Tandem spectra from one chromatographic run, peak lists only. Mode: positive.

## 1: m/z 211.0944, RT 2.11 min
strong (>30%): 97.064 123.004 125.130 125.989 131.063 135.082 153.092 165.053 165.096 167.064 169.121 175.077 180.063 189.010 193.084 193.127 203.068 211.092
medium (5-30%): 94.073 99.041 123.083 123.116 130.086 155.070 167.104 177.051 177.101 195.065

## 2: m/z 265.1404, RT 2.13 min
strong (>30%): 265.139
medium (5-30%): 87.042 91.057 98.062 107.074 129.065 145.972 159.087 159.193 160.087 161.135 166.055 169.053 171.102 185.119 187.066 188.117 200.070 201.129 204.129 204.160 206.087 206.165 207.097 224.988 231.148 246.143 247.130

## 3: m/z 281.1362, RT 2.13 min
strong (>30%): 281.136
medium (5-30%): 105.069 133.086 143.106 149.022 151.118 155.118 157.093 165.091 167.146 173.071 183.102 191.181 193.049 195.090 200.087 208.145 212.087 217.037 217.119 219.069 223.092 224.097 235.094 259.049 263.095 263.162 278.077

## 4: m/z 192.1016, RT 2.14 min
strong (>30%): 192.100
medium (5-30%): 93.067 126.962 127.074 130.088 131.088 133.101 135.081 137.096 139.981 146.958 149.099 149.969 151.072 152.046 155.091 157.088 160.052 165.096 167.976 168.976 169.975 170.980 173.045 173.076 174.092 174.147 181.118

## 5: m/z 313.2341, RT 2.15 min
strong (>30%): 313.234
medium (5-30%): 90.056 107.084 110.071 118.060 120.030 145.065 145.106 147.079 147.115 149.057 151.081 167.105 171.008 177.133 179.091 183.101 191.137 201.053 207.133 226.071 244.095 246.062 267.189 277.179 289.003 291.082 311.105

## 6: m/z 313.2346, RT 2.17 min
strong (>30%): 313.234
medium (5-30%): 117.039 130.120 145.079 147.079 151.039 153.060 155.111 163.112 171.078 180.143 181.069 183.047 187.082 189.089 193.082 201.047 206.079 211.075 221.167 228.103 260.133 271.064 279.131 290.055 292.040 295.187 300.095

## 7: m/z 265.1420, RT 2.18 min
strong (>30%): 130.050 265.141
medium (5-30%): 103.035 104.921 109.029 121.086 133.103 136.074 147.076 151.086 165.099 167.066 174.071 196.108 197.047 201.047 203.093 215.062 223.113 244.061 244.111 244.142 245.072 247.099 247.130 249.021 249.089 263.126

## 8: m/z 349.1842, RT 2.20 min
strong (>30%): 185.079 349.187
medium (5-30%): 82.072 99.114 103.037 126.043 151.095 157.053 157.085 167.110 170.055 181.060 181.086 183.082 186.086 187.093 195.102 228.079 234.102 235.140 244.064 294.170 302.100 303.054 306.115 323.071 323.128 347.156

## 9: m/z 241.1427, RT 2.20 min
strong (>30%): 99.043 102.093 149.095 241.142
medium (5-30%): 87.046 95.053 107.084 120.962 121.058 124.972 135.081 140.966 161.090 163.107 165.095 167.069 177.130 179.139 187.123 193.121 197.190 199.056 205.090 210.082 216.994 223.107 225.147 237.111

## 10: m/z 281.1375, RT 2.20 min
strong (>30%): 251.134 259.068 281.135
medium (5-30%): 89.061 99.045 106.052 109.062 115.038 121.102 127.983 150.025 156.993 165.094 169.204 170.105 177.114 185.138 193.124 194.089 205.087 205.125 209.130 239.048 245.121 262.168 263.089 265.140 278.064

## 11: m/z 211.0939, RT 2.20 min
strong (>30%): 95.084 105.071 109.068 119.069 119.086 132.041 143.051 143.997 150.030 153.131 160.077 165.043 168.986 171.073 173.005 177.064 177.090 183.101 193.055 211.092
medium (5-30%): 93.067 107.084 125.056 147.117 150.059 194.117 195.097 195.147

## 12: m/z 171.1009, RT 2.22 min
strong (>30%): 107.083 171.099
medium (5-30%): 81.072 93.066 95.051 97.101 99.049 103.037 106.074 110.101 112.037 115.047 124.122 127.077 128.103 135.055 135.076 137.061 138.043 141.056 143.068 143.118 152.080 153.050 153.089 154.095 155.103 161.044

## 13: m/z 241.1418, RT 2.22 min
strong (>30%): 99.045 223.097 241.143
medium (5-30%): 93.069 97.049 101.059 123.083 143.110 149.095 151.035 153.097 161.095 167.061 168.065 172.076 177.011 177.096 181.060 183.104 196.069 201.188 205.081 207.111 207.151 219.944 223.132 225.149 233.105

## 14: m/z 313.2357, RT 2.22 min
strong (>30%): 313.234
medium (5-30%): 85.065 112.060 116.071 133.083 135.115 149.026 149.060 153.092 157.098 168.080 176.987 177.135 181.054 203.045 208.041 209.156 229.056 244.922 249.003 261.099 271.021 274.014 277.179 294.167 295.160 295.225 297.162

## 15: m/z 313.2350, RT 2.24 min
strong (>30%): 313.236
medium (5-30%): 79.055 85.032 91.051 93.067 95.051 99.045 169.069 173.131 185.141 186.998 191.092 200.126 209.089 214.107 219.169 223.131 227.084 237.092 239.157 240.086 249.090 269.107 271.021 271.265 279.116 293.206 297.148

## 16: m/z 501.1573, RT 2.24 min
strong (>30%): 297.126 501.154
medium (5-30%): 123.041 137.029 161.049 167.066 183.030 185.057 191.035 195.057 209.152 211.078 230.098 241.033 242.053 267.084 270.138 274.159 283.089 283.151 283.156 291.089 299.153 313.135 345.136 349.096 371.137 431.038

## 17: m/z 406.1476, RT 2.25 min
strong (>30%): 303.085
medium (5-30%): 104.069 113.062 123.046 151.041 153.045 155.076 167.043 175.077 182.053 193.055 196.100 197.095 199.011 201.056 203.076 203.141 208.036 209.078 223.088 237.104 251.090 285.074 302.024 306.101 365.031 387.183 406.146

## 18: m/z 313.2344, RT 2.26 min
strong (>30%): 313.233
medium (5-30%): 103.039 107.053 117.071 121.100 133.103 134.103 141.063 153.094 155.180 159.115 161.052 163.077 166.066 167.068 168.065 183.101 193.978 195.071 195.138 199.032 208.064 211.052 214.995 221.078 276.154 277.191 297.150

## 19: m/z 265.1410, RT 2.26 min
strong (>30%): 265.142
medium (5-30%): 91.053 95.084 108.016 109.097 121.063 124.049 125.058 131.086 139.036 143.111 149.099 163.067 177.053 186.086 189.128 193.154 195.096 203.147 205.144 207.103 224.109 225.107 231.133 238.951 242.074 247.061 247.130

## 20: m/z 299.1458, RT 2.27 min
strong (>30%): 283.175 299.149
medium (5-30%): 98.977 111.039 112.087 121.103 127.079 133.087 137.059 139.041 149.098 163.117 176.108 177.114 183.010 185.093 194.053 213.075 217.081 225.062 257.248 259.087 263.172 269.117 275.264 279.249 297.125 297.247

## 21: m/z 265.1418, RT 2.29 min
strong (>30%): 105.067 136.081 139.014 139.041 139.058 149.004 165.094 167.082 205.087 207.059 213.041 231.141 233.075 249.104 249.149 253.120 265.139
medium (5-30%): 99.044 123.079 130.050 135.113 158.987 175.070 177.019 218.073 219.137 234.044 243.054

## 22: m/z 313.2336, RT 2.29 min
strong (>30%): 313.233
medium (5-30%): 76.040 81.072 97.025 99.045 139.075 140.078 150.045 151.110 155.068 169.082 175.151 183.098 191.095 195.076 199.129 215.021 257.197 265.010 272.076 276.154 277.186 279.189 279.215 294.213 295.122 311.155 311.293

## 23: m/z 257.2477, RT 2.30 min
strong (>30%): 76.075 109.067 109.100 119.091 127.075 133.063 135.120 141.094 192.100 205.124 221.205 222.199 226.116 233.032 239.200 241.148 249.081 255.091 257.245
medium (5-30%): 97.068 98.058 105.065 159.138 161.060 175.085 185.065 212.070 213.012

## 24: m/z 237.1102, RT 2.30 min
strong (>30%): 195.104 237.108
medium (5-30%): 83.086 101.059 107.086 109.066 125.021 127.092 147.081 151.037 152.055 175.106 179.067 180.069 190.121 193.099 193.129 200.067 201.106 202.154 209.078 215.059 215.080 218.081 219.106 221.080 226.119 229.074

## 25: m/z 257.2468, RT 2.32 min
strong (>30%): 163.115 199.088 223.095 238.183 241.138 257.250
medium (5-30%): 81.072 103.078 111.081 121.104 122.049 133.105 139.070 147.124 152.065 157.070 165.091 170.055 181.087 184.079 193.126 195.154 197.115 205.184 221.107 228.034 233.063 239.126

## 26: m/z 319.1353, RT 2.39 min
strong (>30%): 246.100 319.138
medium (5-30%): 89.059 99.045 133.089 141.093 143.103 147.066 157.080 163.033 166.062 177.050 177.959 178.061 187.105 194.061 205.050 209.084 235.027 239.138 254.088 261.127 264.098 265.078 273.189 279.122 281.115 283.142

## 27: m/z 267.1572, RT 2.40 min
strong (>30%): 267.156
medium (5-30%): 92.057 98.981 100.118 102.948 113.138 119.015 136.078 151.042 153.055 163.075 167.069 181.081 187.077 187.109 189.092 191.101 192.188 209.155 213.042 222.113 233.184 240.147 242.031 245.099 249.112 250.119 257.076

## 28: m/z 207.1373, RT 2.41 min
strong (>30%): 105.069 110.974 121.099 131.047 142.092 146.065 149.095 150.022 151.040 161.059 162.030 165.050 167.030 170.974 171.109 176.049 177.089 179.069 183.047 184.076 184.965 188.032 188.098 196.088 198.061 203.059 207.140
medium (5-30%): 171.029

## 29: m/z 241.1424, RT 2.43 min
strong (>30%): 97.103 98.032 103.076 107.052 109.068 111.050 125.098 126.101 143.113 159.082 169.074 179.105 183.015 183.102 193.077 195.103 207.137 223.129 241.140
medium (5-30%): 123.079 137.098 149.096 151.074 163.074 163.113 183.061 190.055 197.028

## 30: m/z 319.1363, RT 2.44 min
strong (>30%): 319.136
medium (5-30%): 113.095 151.094 175.114 178.062 199.034 199.098 203.065 209.079 210.079 211.147 212.165 239.120 243.028 246.149 249.049 263.087 264.117 265.139 267.140 275.263 279.122 281.106 283.025 284.191 300.099 302.169 317.172

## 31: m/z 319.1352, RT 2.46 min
strong (>30%): 194.053 319.138
medium (5-30%): 89.055 93.073 97.096 133.092 142.030 149.057 168.075 173.126 183.062 191.074 195.071 197.079 201.114 224.162 236.047 238.162 249.150 261.131 265.141 286.168 299.135 300.089 301.023 301.146 317.137 317.194

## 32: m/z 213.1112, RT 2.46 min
strong (>30%): 85.029 95.049 97.070 107.086 111.043 119.089 121.029 130.088 134.073 135.115 137.099 140.047 143.999 154.099 155.067 156.085 167.072 169.082 171.099 177.088 177.106 182.078 194.070 195.026 195.157 200.070 202.108 203.079

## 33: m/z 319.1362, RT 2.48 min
strong (>30%): 319.136
medium (5-30%): 84.082 91.053 115.034 142.071 166.027 188.087 191.071 194.064 195.072 197.078 201.165 210.088 221.042 223.062 223.129 236.074 239.963 241.110 255.103 261.131 263.100 275.147 290.153 301.186 303.123 303.147 317.162

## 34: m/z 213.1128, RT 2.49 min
strong (>30%): 84.961 155.072 155.105 170.060 195.099 213.110
medium (5-30%): 80.945 96.089 98.954 99.051 105.071 109.099 116.030 121.064 127.121 135.044 137.101 140.045 145.053 164.043 167.063 168.109 168.994 179.107 180.079 194.061 195.072 196.150

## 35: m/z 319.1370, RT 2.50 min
strong (>30%): 319.137
medium (5-30%): 100.080 109.064 127.150 138.089 139.056 157.123 167.033 176.086 177.130 180.074 181.019 187.115 191.104 194.059 195.062 197.078 209.079 212.067 219.134 221.128 227.098 245.065 261.128 261.864 262.997 281.159 302.248

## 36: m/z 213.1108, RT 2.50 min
strong (>30%): 84.959 94.062 95.049 95.088 98.034 107.047 109.100 119.056 123.116 129.072 142.059 153.001 153.090 155.072 166.068 171.102 172.130 177.051 177.162 181.014 185.078 192.070 195.062 195.093 196.113 197.120 197.162 213.110

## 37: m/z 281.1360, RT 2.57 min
strong (>30%): 281.137
medium (5-30%): 89.048 109.101 111.119 115.077 115.115 123.039 129.090 135.081 139.148 147.124 149.020 151.150 155.106 179.072 201.075 202.043 209.115 221.075 222.081 251.125 256.783 259.060 259.226 265.254 268.076 269.066 277.070

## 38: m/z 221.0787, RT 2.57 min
strong (>30%): 84.082 117.073 137.036 181.084 221.078
medium (5-30%): 91.055 104.904 105.016 121.060 121.102 123.081 136.111 149.026 149.089 161.096 163.074 167.107 174.040 175.075 176.031 176.147 185.114 191.065 193.077 199.076 201.075 205.098 213.046

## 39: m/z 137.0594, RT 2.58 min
strong (>30%): 137.058
medium (5-30%): 95.092 109.083 109.102 119.980 120.045 122.036 126.023 129.040

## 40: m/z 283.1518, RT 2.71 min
strong (>30%): 283.152
medium (5-30%): 101.058 111.080 129.054 145.065 159.080 165.086 189.100 203.093 205.123 225.112 242.078 246.153 265.142
weak (<5%): 95.086 99.044 99.082 114.093 156.093 189.128 190.077 193.088 207.107 221.033 247.152 247.241 259.066 267.122

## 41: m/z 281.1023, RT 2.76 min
strong (>30%): 93.069 109.035 120.082 126.092 131.083 149.021 164.086 165.145 167.072 171.101 183.065 185.083 192.117 197.084 203.107 207.100 211.066 222.078 240.133 241.013 259.067 263.093 263.131 263.179 265.138 268.075 279.125 281.100

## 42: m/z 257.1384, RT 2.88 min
strong (>30%): 111.079 133.066 137.059 163.080 165.091 181.084 181.120 183.100 195.096 209.113 239.133 257.136
medium (5-30%): 91.057 102.057 109.104 111.043 114.090 119.047 125.093 143.108 149.097 167.038 179.069 193.130 221.054 230.092 238.153 250.117

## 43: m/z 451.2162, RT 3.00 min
strong (>30%): 451.215
medium (5-30%): 89.057 95.048 124.080 133.103 151.040 186.148 191.074 197.114 209.115 223.101 251.130 263.133 265.141 267.155 268.161 291.158 292.050 322.167 329.686 346.160 350.129 372.172 374.188 393.210 432.261 433.197 449.243

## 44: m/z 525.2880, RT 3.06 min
strong (>30%): 525.287
medium (5-30%): 181.050 219.101 267.155 281.134
weak (<5%): 137.058 163.074 167.072 169.062 199.060 209.112 220.067 220.105 237.112 239.154 265.140 267.121 279.116 283.118 283.150 307.107 307.149 308.106 323.153 325.166 327.157 343.102 351.176

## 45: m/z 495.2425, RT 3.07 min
strong (>30%): 495.241
medium (5-30%): 121.067 151.036 181.048 211.074 238.078 251.124 264.059 267.156 268.157 279.142 283.144 297.148 306.139 307.111 315.159 406.652 437.235 493.257
weak (<5%): 155.108 165.091 210.163 213.101 220.073 391.159 438.237 446.210 492.246

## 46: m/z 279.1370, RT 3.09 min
strong (>30%): 149.021 205.087 237.089 279.133
medium (5-30%): 105.067 107.083 121.078 123.041 132.055 149.062 163.120 179.107 183.069 186.061 187.137 189.095 201.109 206.090 211.077 221.119 233.093 235.137 243.087 245.131 251.074 258.078 263.123 263.157

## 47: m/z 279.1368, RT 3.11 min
strong (>30%): 128.073 133.070 149.022 153.072 162.091 163.110 168.055 170.075 181.052 181.088 182.111 183.106 211.074 217.081 219.101 225.093 227.127 234.117 235.076 237.091 243.135 245.137 248.100 251.143 257.047 261.170 267.100 277.103

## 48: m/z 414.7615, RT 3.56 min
strong (>30%): 89.060 133.086 166.088 177.112 188.105 199.125 221.136 406.245
medium (5-30%): 102.067 125.096 144.077 155.103 167.069 181.049 209.121 210.119 231.164 231.167 232.133 233.113 267.163 283.185 336.287 377.269 379.244 397.121 397.219 413.215

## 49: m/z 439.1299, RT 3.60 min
strong (>30%): 89.034 133.049 166.044 188.049 210.060 439.129
medium (5-30%): 95.021 102.040 144.035 155.055 167.026 177.063 179.036 197.065 199.068 209.034 221.079 232.061 243.082 254.074 255.048 259.060 276.076 283.093 307.094 429.147 437.062 437.126

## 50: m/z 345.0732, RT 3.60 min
strong (>30%): 137.021 163.030 180.999
medium (5-30%): 97.037 101.031 109.071 121.027 122.003 125.059 131.009 133.027 135.042 138.024 141.053 143.066 149.054 151.033 155.062 163.066 169.038 263.030 291.111 295.051 309.123 312.098 327.068 327.120 343.115

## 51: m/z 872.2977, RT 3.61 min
strong (>30%): 177.064 180.999 343.003 872.296
medium (5-30%): 87.019 89.038 133.048 151.000 178.071 201.053 221.082 247.060 251.086 253.096 267.062 299.987 309.110 312.039 349.063 355.105 387.039 398.019 408.999 416.158 483.040 533.008 578.027 855.286

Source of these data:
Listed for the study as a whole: Homo sapiens, environmental samples
Acquired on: maXis
Study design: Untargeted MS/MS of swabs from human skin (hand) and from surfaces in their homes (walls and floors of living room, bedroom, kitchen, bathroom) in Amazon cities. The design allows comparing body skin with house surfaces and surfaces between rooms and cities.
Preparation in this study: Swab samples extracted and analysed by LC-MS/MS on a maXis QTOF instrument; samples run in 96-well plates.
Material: house floor surface
Data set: Amazon skin and environmental samples
